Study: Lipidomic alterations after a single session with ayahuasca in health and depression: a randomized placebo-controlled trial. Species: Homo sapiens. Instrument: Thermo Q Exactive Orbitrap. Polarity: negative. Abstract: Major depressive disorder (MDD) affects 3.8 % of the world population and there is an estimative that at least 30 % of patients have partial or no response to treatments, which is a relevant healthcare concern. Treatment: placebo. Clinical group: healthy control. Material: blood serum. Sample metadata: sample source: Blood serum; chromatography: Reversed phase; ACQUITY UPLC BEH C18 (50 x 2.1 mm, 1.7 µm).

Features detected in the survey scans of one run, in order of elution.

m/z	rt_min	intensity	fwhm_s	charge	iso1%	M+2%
208.8529	0.06	9.4e4	17	-	-	-
131.0349	0.07	8.4e4	25	-	-	-
402.9956	0.09	8.3e4	5	-	-	-
110.9757	0.09	8.2e4	7	-	-	-
189.0404	0.10	2.4e5	18	-	-	-
339.2899	0.10	8.1e4	10	-	-	-
254.9110	0.10	7.1e4	5	-	-	-
591.1417	0.12	8.4e4	9	-	-	-
303.1083	0.12	7.9e4	6	-	-	-
113.0244	0.12	6.8e4	9	-	-	-
455.9108	0.12	6.8e4	8	-	-	-
153.0557	0.12	6.2e4	9	-	-	-
577.1262	0.13	1.8e5	11	-	-	-
297.2797	0.13	1.1e5	7	-	-	-
165.0406	0.13	9.9e4	6	-	-	-
579.5350	0.13	8.6e4	3	-	-	-
272.8954	0.13	8.1e4	4	-	-	-
191.0196	0.14	2.7e5	6	-	-	-
350.8988	0.14	2.5e5	4	-	-	-
174.9373	0.14	2.0e5	7	-	-	-
465.4305	0.14	1.5e5	4	-	-	-
504.8570	0.14	1.2e5	9	-	-	-
330.8418	0.14	8.4e4	4	-	-	-
160.8419	0.14	7.6e4	4	-	-	-
272.9219	0.14	7.5e4	3	-	-	-
199.0609	0.14	7.4e4	8	-	-	-
426.0529	0.14	6.9e4	6	-	-	-
340.9304	0.15	3.9e5	5	-	-	-
418.9075	0.15	1.8e5	5	-	-	-
412.8400	0.15	1.2e5	16	-	-	-
262.9531	0.15	1.1e5	6	-	-	-
371.1707	0.15	9.0e4	10	-	-	-
327.2539	0.15	8.4e4	7	-	-	-
269.1392	0.15	7.7e4	7	-	-	-
183.0046	0.15	7.4e4	12	-	-	-
275.1134	0.15	6.9e4	7	-	-	-
199.0068	0.15	6.5e4	9	-	-	-
153.0921	0.15	6.3e4	4	-	-	-
163.0248	0.17	2.2e5	8	-	-	-
261.0615	0.17	1.0e5	15	-	-	-
345.1301	0.17	8.3e4	5	-	-	-
125.9000	0.18	2.6e5	9	-	-	-
216.9092	0.18	2.2e5	6	-	-	-
334.8633	0.18	1.1e5	19	-	-	-
311.2953	0.18	9.9e4	13	-	-	-
118.0410	0.18	7.0e4	5	-	-	-
172.1061	0.18	6.2e4	10	-	-	-
217.0349	0.19	7.8e4	12	-	-	-
315.1811	0.19	7.3e4	11	-	-	-
171.8315	0.20	2.1e5	21	-	-	-
630.7432	0.20	8.7e4	6	-	-	-
168.0301	0.20	7.7e4	6	-	-	-
127.8972	0.21	1.3e5	22	-	-	-
249.1494	0.21	1.1e5	11	-	-	-
113.0608	0.21	1.0e5	9	-	-	-
201.0406	0.21	9.1e4	13	-	-	-
314.7291	0.21	8.6e4	6	-	-	-
116.0798	0.21	8.5e4	9	-	-	-
173.8286	0.21	6.0e4	6	-	-	-
286.9250	0.22	1.5e5	16	-	-	-
250.9352	0.22	9.2e4	9	-	-	-
272.8953	0.22	9.0e4	19	-	-	-
155.1076	0.22	8.0e4	14	-	-	-
167.0712	0.22	7.6e4	9	-	-	-
172.9654	0.25	1.1e5	7	-	-	-
289.1291	0.25	8.2e4	14	-	-	-
216.8302	0.25	8.1e4	6	-	-	-
350.8498	0.26	1.2e5	17	-	-	-
191.1078	0.26	7.8e4	16	-	-	-
431.2281	0.26	7.6e4	6	-	-	-
303.1085	0.26	7.5e4	5	-	-	-
208.9446	0.27	1.8e5	4	-	-	-
225.7959	0.27	1.1e5	18	-	-	-
147.9465	0.27	1.0e5	22	-	-	-
255.1235	0.27	9.3e4	15	-	-	-
358.9515	0.29	2.4e5	25	-	-	-
212.8346	0.29	1.6e5	22	-	-	-
519.2400	0.29	1.4e5	5	-	-	-
574.8028	0.29	9.5e4	6	-	-	-
333.1552	0.29	8.8e4	12	-	-	-
111.0200	0.29	7.1e4	7	-	-	-
286.7824	0.29	6.6e4	12	-	-	-
347.8780	0.30	4.2e5	21	-	-	-
445.8627	0.30	2.5e5	17	-	-	-
214.8326	0.30	1.8e5	21	-	-	-
436.8582	0.30	1.1e5	29	-	-	-
388.8792	0.30	8.6e4	22	-	-	-
243.0873	0.30	8.5e4	15	-	-	-
343.1760	0.30	6.5e4	7	-	-	-
134.8946	0.31	4.0e5	12	-	-	-
195.9058	0.31	2.3e5	16	-	-	-
125.8998	0.31	2.0e5	10	-	-	-
504.8305	0.31	1.4e5	18	-	-	-
490.8011	0.31	1.2e5	22	-	-	-
286.8986	0.31	1.2e5	5	-	-	-
143.0348	0.31	7.8e4	8	-	-	-
197.0818	0.31	7.7e4	7	-	-	-
339.2902	0.31	6.6e4	20	-	-	-
136.8916	0.32	1.6e5	11	-	-	-
136.9358	0.32	1.4e5	9	-	-	-
610.7893	0.32	1.1e5	22	-	-	-
347.1710	0.32	7.5e4	7	-	-	-
430.9906	0.34	2.5e5	21	-	-	-
521.8429	0.34	1.5e5	21	-	-	-
276.9684	0.34	9.7e4	29	-	-	-
369.8826	0.34	8.9e4	11	-	-	-
237.9573	0.34	7.8e4	12	-	-	-
329.2330	0.34	6.4e4	6	-	-	-
522.8404	0.35	2.4e5	17	1	42	-
125.9001	0.35	1.9e5	12	-	-	-
598.8208	0.35	1.4e5	11	-	-	-
218.9632	0.35	1.1e5	35	-	-	-
427.8524	0.35	1.0e5	17	-	-	-
353.8566	0.35	8.3e4	17	-	-	-
219.0874	0.35	8.0e4	9	-	-	-
316.8858	0.35	8.0e4	16	-	-	-
345.1554	0.35	6.9e4	25	-	-	-
142.0120	0.36	7.3e4	9	-	-	-
118.0410	0.36	6.9e4	6	-	-	-
350.8604	0.37	1.4e5	20	-	-	-
232.9123	0.37	1.2e5	8	-	-	-
192.9586	0.37	9.7e4	20	-	-	-
254.9491	0.37	8.6e4	31	-	-	-
241.1806	0.37	7.0e4	6	-	-	-
392.8507	0.37	7.0e4	25	-	-	-
426.8526	0.38	3.1e5	23	-	-	-
502.8332	0.38	1.8e5	20	1	37	-
273.8832	0.38	1.2e5	13	-	-	-
350.8725	0.38	1.2e5	18	-	-	-
298.9659	0.38	9.0e4	23	-	-	-
472.8821	0.38	8.3e4	12	-	-	-
406.9361	0.39	2.7e5	24	-	-	-
360.9483	0.39	1.4e5	14	-	-	-
189.0768	0.39	7.4e4	14	-	-	-
484.9132	0.39	7.2e4	17	-	-	-
490.8512	0.41	3.0e5	16	1	31	-
329.9584	0.41	1.7e5	21	-	-	-
494.8279	0.41	1.2e5	33	-	-	-
294.8959	0.41	9.0e4	4	-	-	-
452.8730	0.42	1.3e5	24	-	-	-
117.0558	0.42	6.6e4	7	-	-	-
236.9530	0.43	3.3e5	20	-	-	-
572.8051	0.43	2.2e5	28	-	-	-
378.9406	0.43	1.3e5	17	-	-	-
296.9199	0.43	1.1e5	14	-	-	-
568.8282	0.43	1.0e5	17	-	-	-
393.9039	0.44	3.8e5	18	1	23	-
408.9327	0.44	1.5e5	20	-	-	-
492.8482	0.44	1.4e5	18	-	-	-
370.9228	0.44	8.6e4	23	-	-	-
690.7102	0.44	8.4e4	10	-	-	-
163.0400	0.44	8.0e4	11	-	-	-
689.7123	0.44	6.8e4	13	-	-	-
431.9907	0.44	6.7e4	13	-	-	-
543.2840	0.44	6.6e4	25	-	-	-
364.9849	0.44	6.2e4	9	-	-	-
547.8627	0.45	2.7e5	13	-	-	-
237.9502	0.45	2.3e5	21	-	-	-
219.0071	0.45	9.9e4	16	-	-	-
240.0589	0.45	7.9e4	43	-	-	-
396.8604	0.45	7.9e4	12	-	-	-
472.8420	0.45	7.4e4	9	-	-	-
625.8396	0.47	8.4e4	11	-	-	-
253.1445	0.47	7.1e4	9	-	-	-
303.1451	0.47	6.0e4	7	-	-	-
510.8096	0.48	2.3e5	22	-	-	-
394.8631	0.48	1.3e5	12	-	-	-
513.8385	0.48	9.9e4	8	-	-	-
550.8596	0.48	8.7e4	19	-	-	-
417.3220	0.48	8.6e4	59	-	-	-
241.1808	0.48	8.0e4	52	-	-	-
249.1496	0.48	7.9e4	28	-	-	-
256.9578	0.48	7.1e4	4	-	-	-
257.1030	0.48	6.7e4	7	-	-	-
688.7129	0.49	1.3e5	22	-	-	-
529.8520	0.49	1.0e5	12	-	-	-
549.8597	0.49	9.6e4	10	-	-	-
414.8214	0.49	8.3e4	12	-	-	-
573.8047	0.49	8.2e4	29	-	-	-
299.1497	0.49	7.9e4	62	-	-	-
225.1132	0.49	7.1e4	31	-	-	-
377.0035	0.49	7.0e4	9	-	-	-
213.0770	0.49	6.8e4	7	-	-	-
172.9640	0.49	6.3e4	18	-	-	-
808.6459	0.49	6.2e4	7	-	-	-
298.1561	0.49	6.2e4	15	-	-	-
552.7665	0.50	1.5e5	23	-	-	-
230.9346	0.50	1.3e5	13	-	-	-
172.9502	0.50	1.0e5	10	-	-	-
329.1606	0.50	8.2e4	22	-	-	-
453.8720	0.50	7.5e4	7	-	-	-
410.8169	0.50	6.2e4	7	-	-	-
331.9555	0.50	6.1e4	7	-	-	-
451.8748	0.52	2.4e5	13	-	-	-
512.8383	0.52	1.7e5	29	-	-	-
315.9351	0.52	1.3e5	17	-	-	-
766.6892	0.52	7.9e4	15	-	-	-
123.0564	0.52	6.7e4	17	-	-	-
628.7461	0.53	3.4e5	23	1	41	39
433.9550	0.53	1.7e5	17	-	-	-
376.9439	0.53	1.6e5	17	-	-	-
381.0324	0.53	1.5e5	13	-	-	-
548.8621	0.53	8.0e4	12	-	-	-
331.1762	0.53	7.2e4	34	-	-	-
259.1187	0.54	8.2e4	40	-	-	-
188.8974	0.55	2.5e5	13	-	-	-
385.9704	0.55	1.7e5	18	1	32	-
125.9001	0.55	1.7e5	12	-	-	-
356.9761	0.55	1.2e5	45	-	-	-
297.9172	0.55	8.1e4	12	-	-	-
307.9930	0.56	2.9e5	28	-	-	-
375.8938	0.56	2.3e5	185	-	-	-
458.0098	0.56	1.5e5	12	-	-	-
357.9742	0.56	1.1e5	15	-	-	-
141.0110	0.56	9.9e4	10	-	-	-
172.9657	0.57	1.2e5	21	-	-	-
452.0722	0.57	1.1e5	14	-	-	-
489.2477	0.57	8.0e4	18	-	-	-
632.7716	0.57	7.8e4	8	-	-	-
213.1132	0.59	7.5e4	41	-	-	-
470.8280	0.61	9.7e4	31	-	-	-
130.9921	0.64	2.7e5	10	-	-	-
435.8608	0.64	1.4e5	35	-	-	-
382.0292	0.64	1.1e5	12	-	-	-
122.0248	0.64	7.4e4	18	-	-	-
546.2590	0.65	2.1e5	13	1	35	-
140.9128	0.65	1.1e5	13	-	-	-
467.3122	0.65	1.0e5	6	-	-	-
172.9500	0.65	9.7e4	20	-	-	-
537.3465	0.65	9.6e4	10	-	-	-
377.0035	0.65	7.5e4	9	-	-	-
225.7959	0.65	7.1e4	15	-	-	-
136.0166	0.65	6.0e4	10	-	-	-
513.8382	0.66	6.4e4	7	-	-	-
141.0111	0.69	2.1e5	10	-	-	-
154.9407	0.69	6.7e4	18	-	-	-
125.0431	0.70	1.1e5	35	-	-	-
257.1030	0.70	6.9e4	60	-	-	-
290.8835	0.70	6.8e4	16	-	-	-
229.1079	0.70	6.3e4	21	-	-	-
379.0548	0.70	6.1e4	16	-	-	-
654.8078	0.71	1.1e5	35	-	-	-
192.9467	0.74	2.0e5	4	-	-	-
455.1382	0.74	1.2e5	4	-	-	-
223.9846	0.75	3.1e5	4	-	-	-
170.9847	0.75	3.1e5	4	-	-	-
126.9050	0.75	1.9e5	5	-	-	-
274.8968	0.75	1.7e5	4	-	-	-
260.8732	0.75	1.2e5	4	-	-	-
115.0037	0.75	1.0e5	5	-	-	-
314.8891	0.75	8.6e4	4	-	-	-
193.0868	0.75	6.5e4	7	-	-	-
364.9510	0.76	1.8e5	5	-	-	-
117.0194	0.76	1.8e5	4	-	-	-
131.0350	0.76	1.8e5	6	-	-	-
334.8633	0.76	1.1e5	4	-	-	-
201.9969	0.76	9.1e4	6	-	-	-
374.9094	0.76	7.1e4	3	-	-	-
141.0110	0.77	4.2e5	7	-	-	-
371.1700	0.77	6.3e4	11	-	-	-
144.0276	0.78	1.8e5	4	-	-	-
445.2078	0.78	1.0e5	4	-	-	-
183.0047	0.78	7.3e4	13	-	-	-
301.1293	0.78	7.0e4	20	-	-	-
181.0506	0.78	6.2e4	3	-	-	-
327.2537	0.78	6.1e4	4	-	-	-
315.1449	0.80	1.9e5	5	-	-	-
258.0229	0.80	6.3e4	8	-	-	-
141.0259	0.81	1.0e5	45	-	-	-
357.1918	0.81	7.5e4	72	-	-	-
211.0974	0.81	6.7e4	14	-	-	-
291.0076	0.82	1.7e5	30	-	-	-
209.0042	0.82	1.7e5	41	-	-	-
146.9718	0.82	1.5e5	13	-	-	-
556.8565	0.82	1.4e5	24	-	-	-
253.1443	0.82	9.4e4	21	-	-	-
172.9650	0.82	7.9e4	9	-	-	-
416.8838	0.82	7.6e4	15	-	-	-
337.2359	0.82	7.6e4	23	-	-	-
167.0712	0.82	6.6e4	17	-	-	-
230.0280	0.83	1.5e5	29	-	-	-
149.0607	0.83	9.2e4	12	-	-	-
172.1061	0.83	8.8e4	4	-	-	-
333.1554	0.83	6.4e4	15	-	-	-
117.0558	0.83	6.2e4	15	-	-	-
146.9598	0.85	1.5e5	46	-	-	-
309.1706	0.85	9.9e4	8	-	-	-
131.0614	0.85	6.1e4	31	-	-	-
141.0243	0.86	2.0e5	78	-	-	-
254.9065	0.86	1.3e5	63	-	-	-
146.9747	0.86	7.0e4	5	-	-	-
414.8868	0.87	4.1e5	129	-	-	-
418.9127	0.87	2.8e5	35	-	-	-
143.9913	0.87	2.3e5	89	-	-	-
478.9336	0.87	1.8e5	29	-	-	-
242.1761	0.87	1.8e5	7	-	-	-
496.8899	0.87	1.5e5	31	-	-	-
125.9001	0.87	1.4e5	13	-	-	-
345.0153	0.87	1.0e5	25	-	-	-
146.9179	0.87	6.7e4	14	-	-	-
285.1344	0.87	6.4e4	7	-	-	-
364.9281	0.87	6.4e4	4	-	-	-
375.1785	0.88	3.1e5	4	1	20	-
236.1053	0.88	2.5e5	4	-	-	-
144.0276	0.88	1.9e5	3	-	-	-
378.1532	0.88	1.4e5	4	-	-	-
469.0290	0.88	1.4e5	25	-	-	-
373.0103	0.88	1.2e5	28	-	-	-
195.1389	0.88	1.0e5	5	-	-	-
142.9097	0.88	8.9e4	21	-	-	-
169.1233	0.88	6.5e4	32	-	-	-
358.9453	0.90	2.8e5	31	-	-	-
239.1289	0.90	2.7e5	5	-	-	-
269.1311	0.90	2.7e5	5	-	-	-
221.1545	0.90	1.7e5	4	-	-	-
181.0094	0.90	1.6e5	23	-	-	-
127.9965	0.90	1.3e5	42	-	-	-
388.0294	0.90	9.6e4	16	-	-	-
327.0003	0.90	9.3e4	41	-	-	-
145.0869	0.90	8.8e4	23	-	-	-
224.0232	0.91	2.3e5	38	-	-	-
474.8536	0.91	2.1e5	52	1	38	-
306.0264	0.91	1.8e5	32	-	-	-
240.9453	0.91	1.3e5	15	-	-	-
263.0125	0.91	1.2e5	15	-	-	-
463.0121	0.91	8.6e4	26	-	-	-
358.8913	0.91	8.1e4	16	-	-	-
111.0200	0.91	8.1e4	51	-	-	-
456.8429	0.91	8.0e4	12	-	-	-
449.1499	0.91	7.7e4	4	-	-	-
137.0356	0.91	7.3e4	9	-	-	-
534.8201	0.92	1.1e5	66	-	-	-
187.1339	0.92	1.0e5	33	-	-	-
387.2022	0.92	7.7e4	40	-	-	-
113.0244	0.92	6.4e4	15	-	-	-
418.9669	0.93	1.7e5	37	-	-	-
440.9490	0.93	1.2e5	26	-	-	-
474.9077	0.93	7.4e4	23	-	-	-
147.0146	0.93	6.3e4	9	-	-	-
276.9429	0.94	2.9e5	78	-	-	-
265.1479	0.94	1.8e5	7	-	-	-
215.0328	0.94	1.2e5	5	-	-	-
297.0079	0.94	1.1e5	30	-	-	-
419.9126	0.94	6.5e4	16	-	-	-
101.9809	0.94	6.3e4	5	-	-	-
336.9096	0.96	3.6e5	36	-	-	-
147.9701	0.96	6.4e4	28	-	-	-
396.8762	0.97	1.5e5	36	-	-	-
125.9002	0.97	1.3e5	12	-	-	-
277.1807	0.97	9.5e4	4	-	-	-
255.9601	0.98	2.0e5	101	-	-	-
195.0867	0.98	8.2e4	9	-	-	-
597.2544	0.98	7.0e4	4	-	-	-
467.1917	0.99	1.3e5	4	-	-	-
181.0718	0.99	1.0e5	7	-	-	-
433.2076	0.99	7.5e4	6	-	-	-
225.1126	0.99	6.4e4	15	-	-	-
410.1622	0.99	6.2e4	7	-	-	-
118.9695	1.00	1.6e5	41	-	-	-
298.1562	1.00	8.4e4	10	-	-	-
543.2837	1.00	7.7e4	12	-	-	-
146.9184	1.00	7.4e4	22	-	-	-
364.9281	1.00	6.9e4	6	-	-	-
213.0556	1.00	6.7e4	8	-	-	-
140.9730	1.02	2.3e5	21	-	-	-
146.9714	1.02	1.4e5	27	-	-	-
136.0165	1.02	1.3e5	9	-	-	-
172.9501	1.02	8.5e4	17	-	-	-
398.9272	1.02	7.6e4	32	-	-	-
303.1446	1.02	7.1e4	12	-	-	-
151.0399	1.03	3.0e5	10	-	-	-
140.9714	1.03	2.0e5	9	-	-	-
217.0483	1.03	1.4e5	7	-	-	-
517.2050	1.03	1.0e5	4	-	-	-
337.9651	1.03	7.4e4	19	-	-	-
431.2281	1.03	7.2e4	25	-	-	-
470.2784	1.03	7.2e4	14	-	-	-
215.1651	1.03	6.3e4	9	-	-	-
375.1809	1.04	3.4e5	5	1	26	-
297.1343	1.04	2.6e5	6	-	-	-
277.1079	1.04	1.7e5	5	-	-	-
357.1553	1.04	1.4e5	7	-	-	-
415.8864	1.04	1.2e5	10	-	-	-
333.1108	1.04	1.1e5	4	-	-	-
468.3074	1.04	8.2e4	36	-	-	-
312.1720	1.05	1.9e5	11	-	-	-
514.3244	1.05	1.6e5	5	-	-	-
487.3058	1.05	1.1e5	5	-	-	-
172.9645	1.05	9.1e4	16	-	-	-
294.9424	1.05	8.5e4	30	-	-	-
371.1701	1.05	7.0e4	49	-	-	-
139.0765	1.05	6.9e4	10	-	-	-
146.9571	1.05	6.6e4	7	-	-	-
480.1872	1.07	1.8e5	6	-	-	-
500.9157	1.07	1.4e5	18	-	-	-
393.1714	1.07	9.1e4	5	-	-	-
182.9885	1.07	6.3e4	10	-	-	-
453.1684	1.08	3.6e5	10	1	22	36
463.1977	1.08	1.8e5	3	-	-	-
316.9241	1.08	1.6e5	41	-	-	-
